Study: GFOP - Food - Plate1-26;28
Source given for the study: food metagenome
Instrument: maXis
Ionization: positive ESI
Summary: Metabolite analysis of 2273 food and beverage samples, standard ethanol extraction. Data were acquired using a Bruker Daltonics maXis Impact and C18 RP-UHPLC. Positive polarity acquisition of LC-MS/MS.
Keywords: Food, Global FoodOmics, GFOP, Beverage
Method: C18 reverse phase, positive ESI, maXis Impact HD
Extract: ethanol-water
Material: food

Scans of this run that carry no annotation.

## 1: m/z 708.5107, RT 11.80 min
mz <- c(439.2007, 495.2653, 496.2689, 551.3270, 552.3318, 607.3911, 608.3937, 663.4542, 664.4616, 687.1365)
intensity <- c(13, 79, 17, 100, 49, 82, 50, 77, 33, 14)

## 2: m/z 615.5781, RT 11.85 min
mz <- c(615.5799)
intensity <- c(100)

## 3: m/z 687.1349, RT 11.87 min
mz <- c(438.2889, 467.3101, 685.4362, 687.1351)
intensity <- c(1, 1, 53, 100)

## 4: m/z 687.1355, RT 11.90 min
mz <- c(380.2456, 389.2483, 409.2652, 438.2829, 438.7896, 467.3005, 496.8367, 679.4576, 685.4355, 687.1348)
intensity <- c(1, 1, 1, 1, 1, 1, 1, 1, 36, 100)

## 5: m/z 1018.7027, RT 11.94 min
mz <- c(1018.7030)
intensity <- c(100)

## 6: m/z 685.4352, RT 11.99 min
mz <- c(380.7476, 438.2878, 467.8121, 496.3321, 505.3336, 559.5190, 563.3740, 615.4991, 616.4948, 685.4368)
intensity <- c(3, 5, 3, 4, 5, 3, 3, 17, 6, 100)

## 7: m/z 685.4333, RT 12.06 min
mz <- c(438.7888, 467.3026, 615.4969, 616.4966, 617.4775, 621.4226, 683.4397, 685.4354)
intensity <- c(3, 2, 37, 10, 2, 3, 3, 100)

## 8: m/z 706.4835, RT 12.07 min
mz <- c(467.3071, 641.5137, 686.7955, 703.5469, 704.5551, 706.4824)
intensity <- c(3, 5, 3, 5, 7, 100)

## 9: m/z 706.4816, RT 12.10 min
mz <- c(641.5141, 642.5106, 703.5522, 704.5547, 706.4817)
intensity <- c(11, 3, 6, 5, 100)

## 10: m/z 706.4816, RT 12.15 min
mz <- c(117.0919, 321.2386, 409.2686, 438.2862, 447.3064, 525.3517, 641.5131, 703.5494, 704.5539, 706.4824)
intensity <- c(1, 1, 1, 1, 1, 1, 3, 8, 4, 100)

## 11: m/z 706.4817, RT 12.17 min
mz <- c(117.0925, 321.2383, 409.2716, 438.2877, 447.2964, 467.3123, 679.4575, 703.5472, 704.5488, 706.4830)
intensity <- c(1, 1, 1, 2, 1, 1, 1, 5, 2, 100)

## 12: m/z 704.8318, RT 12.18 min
mz <- c(371.2427, 380.2439, 389.2534, 447.2957, 467.3058, 467.8127, 496.3297, 496.8279, 641.5073, 701.5900)
intensity <- c(60, 100, 51, 49, 69, 61, 95, 55, 52, 50)

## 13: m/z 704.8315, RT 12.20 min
mz <- c(321.2412, 380.2452, 409.2682, 438.2881, 447.2943, 496.3302, 505.3336, 612.4182, 621.4198, 679.4578)
intensity <- c(83, 86, 72, 84, 100, 68, 55, 47, 55, 56)

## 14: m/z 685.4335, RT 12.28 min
mz <- c(685.4370)
intensity <- c(100)

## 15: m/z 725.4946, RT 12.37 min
mz <- c(685.4346, 686.4412, 687.4457, 725.4960)
intensity <- c(83, 27, 10, 100)

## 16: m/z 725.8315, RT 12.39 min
mz <- c(685.4362, 686.4394, 687.4454, 706.1375, 725.8309)
intensity <- c(33, 14, 4, 4, 100)

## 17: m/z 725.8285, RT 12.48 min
mz <- c(380.2421, 409.2685, 438.2897, 447.2939, 467.3058, 621.4212, 685.4381, 686.4388, 723.4983, 725.8295)
intensity <- c(1, 1, 2, 2, 2, 1, 11, 3, 1, 100)

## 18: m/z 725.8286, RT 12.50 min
mz <- c(273.1896, 371.2393, 389.2472, 438.2877, 525.3425, 657.5055, 658.5093, 685.4348, 686.4373, 725.8293)
intensity <- c(1, 1, 1, 2, 1, 1, 1, 8, 5, 100)

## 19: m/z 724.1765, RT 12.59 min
mz <- c(117.0921, 380.2461, 438.2877, 447.3028, 467.3095, 657.5081, 679.4575, 685.4366, 686.4434, 721.4724)
intensity <- c(11, 16, 18, 12, 15, 11, 11, 100, 16, 14)

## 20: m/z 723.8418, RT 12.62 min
mz <- c(117.0924, 186.1272, 409.2712, 438.2937, 467.3162, 496.3283, 563.3835, 679.4653, 685.4321, 686.4346)
intensity <- c(23, 14, 13, 15, 22, 15, 17, 19, 100, 41)

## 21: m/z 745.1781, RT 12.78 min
mz <- c(409.2649, 745.1748)
intensity <- c(3, 100)

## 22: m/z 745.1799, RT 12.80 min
mz <- c(467.3051, 745.1766)
intensity <- c(2, 100)

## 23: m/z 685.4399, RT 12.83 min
mz <- c(617.5083, 618.5092, 682.7311, 683.4438, 685.4359)
intensity <- c(18, 6, 5, 6, 100)

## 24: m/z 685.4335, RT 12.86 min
mz <- c(123.0427, 617.5164, 618.5015, 619.4934, 620.4893, 685.4361)
intensity <- c(6, 9, 7, 22, 6, 100)

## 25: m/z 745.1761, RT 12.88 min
mz <- c(197.0764, 380.2472, 409.2638, 438.2939, 467.3070, 496.8299, 554.3633, 583.8921, 743.6077, 745.1750)
intensity <- c(1, 1, 2, 1, 1, 1, 1, 1, 1, 100)

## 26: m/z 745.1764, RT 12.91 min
mz <- c(390.2529, 409.2657, 438.2939, 467.3079, 525.3502, 563.3787, 745.1759)
intensity <- c(1, 2, 1, 1, 1, 1, 100)

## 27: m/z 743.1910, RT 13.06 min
mz <- c(351.2183, 380.2446, 380.7485, 409.2683, 409.7706, 438.2887, 467.8157, 525.3535, 621.4213, 737.4938)
intensity <- c(64, 72, 94, 79, 81, 79, 82, 100, 80, 74)

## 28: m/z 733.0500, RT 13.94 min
mz <- c(131.0027, 149.0121, 167.0233, 377.0186, 602.0283, 622.0275, 623.0330, 644.0114)
intensity <- c(25, 22, 8, 45, 10, 100, 16, 71)

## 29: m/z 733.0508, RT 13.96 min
mz <- c(131.0010, 149.0102, 167.0242, 377.0192, 602.0131, 622.0276, 623.0287, 644.0140, 645.0098)
intensity <- c(40, 16, 14, 53, 11, 100, 18, 89, 10)

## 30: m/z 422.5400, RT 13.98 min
mz <- c(131.0014, 149.0128, 297.4881, 327.4983)
intensity <- c(100, 73, 36, 25)
